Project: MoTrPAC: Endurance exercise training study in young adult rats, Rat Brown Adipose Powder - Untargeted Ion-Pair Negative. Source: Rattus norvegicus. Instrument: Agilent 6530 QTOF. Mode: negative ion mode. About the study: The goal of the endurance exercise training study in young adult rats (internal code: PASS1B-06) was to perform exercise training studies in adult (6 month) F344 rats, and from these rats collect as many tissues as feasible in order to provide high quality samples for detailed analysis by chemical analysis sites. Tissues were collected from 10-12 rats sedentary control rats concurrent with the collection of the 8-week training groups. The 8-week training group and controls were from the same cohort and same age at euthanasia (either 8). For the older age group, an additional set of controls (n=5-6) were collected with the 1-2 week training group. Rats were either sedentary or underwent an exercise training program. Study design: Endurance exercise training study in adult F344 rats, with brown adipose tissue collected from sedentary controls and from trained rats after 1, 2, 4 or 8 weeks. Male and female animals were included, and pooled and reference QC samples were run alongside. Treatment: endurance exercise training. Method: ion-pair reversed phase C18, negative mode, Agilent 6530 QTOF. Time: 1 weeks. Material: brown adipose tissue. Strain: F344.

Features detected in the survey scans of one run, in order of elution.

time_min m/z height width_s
15.78 805.441 4.8e3 4
15.78 664.385 3.8e3 7
15.78 1193.695 2.8e3 5
15.80 1180.195 7.3e3 7
15.80 1108.716 5.6e3 5
15.80 667.356 4.6e3 6
15.82 267.233 8.2e3 8
15.82 651.079 2.6e3 24
15.83 415.309 4.1e3 4
15.83 974.384 3.6e3 5
15.83 580.118 2.1e3 24
15.85 596.355 3.0e3 8
15.85 566.102 2.6e3 25
15.87 569.358 4.0e3 7
15.87 602.349 3.9e3 6
15.87 1038.019 3.1e3 22
15.87 390.308 3.1e3 6
15.87 868.064 3.1e3 23
15.87 695.350 2.1e3 8
15.88 1166.696 8.3e3 21
15.88 610.372 7.2e3 6
15.88 578.347 2.1e3 8
15.88 701.400 2.0e3 7
15.90 715.415 6.9e3 6
15.90 250.145 5.1e3 5
15.90 450.299 2.8e3 6
15.90 712.438 2.5e3 9
15.90 800.392 2.4e3 6
15.90 877.499 2.3e3 6
15.92 999.220 4.5e3 5
15.92 1084.196 3.3e3 5
15.92 1054.349 3.0e3 6
15.93 1032.368 9.9e3 6
15.93 744.287 9.6e3 4
15.93 829.265 6.5e3 5
15.93 914.244 5.1e3 5
15.93 387.252 4.4e3 4
15.93 489.356 3.6e3 5
15.93 571.351 2.9e3 5
15.95 905.198 9.7e3 4
15.95 990.175 8.9e3 4
15.95 1075.153 5.6e3 4
15.95 486.381 5.5e3 6
15.95 1160.131 4.5e3 5
15.95 390.227 4.1e3 5
15.95 970.671 4.0e3 4
15.95 1068.583 2.8e3 3
15.95 491.324 2.2e3 42
15.97 961.627 7.7e3 4
15.97 1173.629 7.0e3 5
15.97 543.306 4.9e3 6
15.97 1075.713 4.7e3 6
15.97 983.611 3.7e3 4
15.97 644.320 2.9e3 5
15.97 647.291 2.7e3 5
15.97 560.334 2.3e3 11
15.97 495.301 2.1e3 89
15.98 415.306 4.1e3 5
15.98 500.264 3.2e3 7
15.98 828.614 2.6e3 6
16.00 835.549 4.9e3 6
16.00 437.268 4.9e3 7
16.00 562.357 4.4e3 8
16.00 834.531 4.0e3 13
16.00 381.231 2.5e3 5
16.00 441.251 2.3e3 4
16.02 1190.721 5.7e3 6
16.02 749.358 5.0e3 7
16.02 558.332 4.5e3 9
16.02 752.333 3.8e3 10
16.02 746.385 3.6e3 6
16.02 1187.745 2.9e3 5
16.02 610.405 2.1e3 4
16.03 355.265 5.7e3 5
16.03 494.306 4.2e3 7
16.03 848.549 3.0e3 13
16.03 523.329 2.7e3 6
16.03 820.518 2.3e3 16
16.05 143.992 4.7e3 55
16.07 860.599 8.9e3 5
16.07 863.574 7.6e3 5
16.07 506.325 5.5e3 6
16.07 434.170 3.0e3 7
16.08 422.213 9.8e3 6
16.08 419.239 7.7e3 7
16.08 437.145 5.9e3 8
16.08 615.458 4.6e3 6
16.08 425.188 4.1e3 7
16.08 439.140 2.9e3 7
16.08 618.432 2.5e3 6
16.08 630.384 2.1e3 7
16.08 1056.818 2.0e3 4
16.10 608.394 3.4e3 9
16.10 1051.515 2.4e3 13
16.12 611.368 7.0e3 7
16.12 612.349 6.4e3 6
16.12 549.343 4.8e3 5
16.12 504.216 2.4e3 5
16.15 528.475 2.1e3 8
16.18 669.459 3.6e3 5
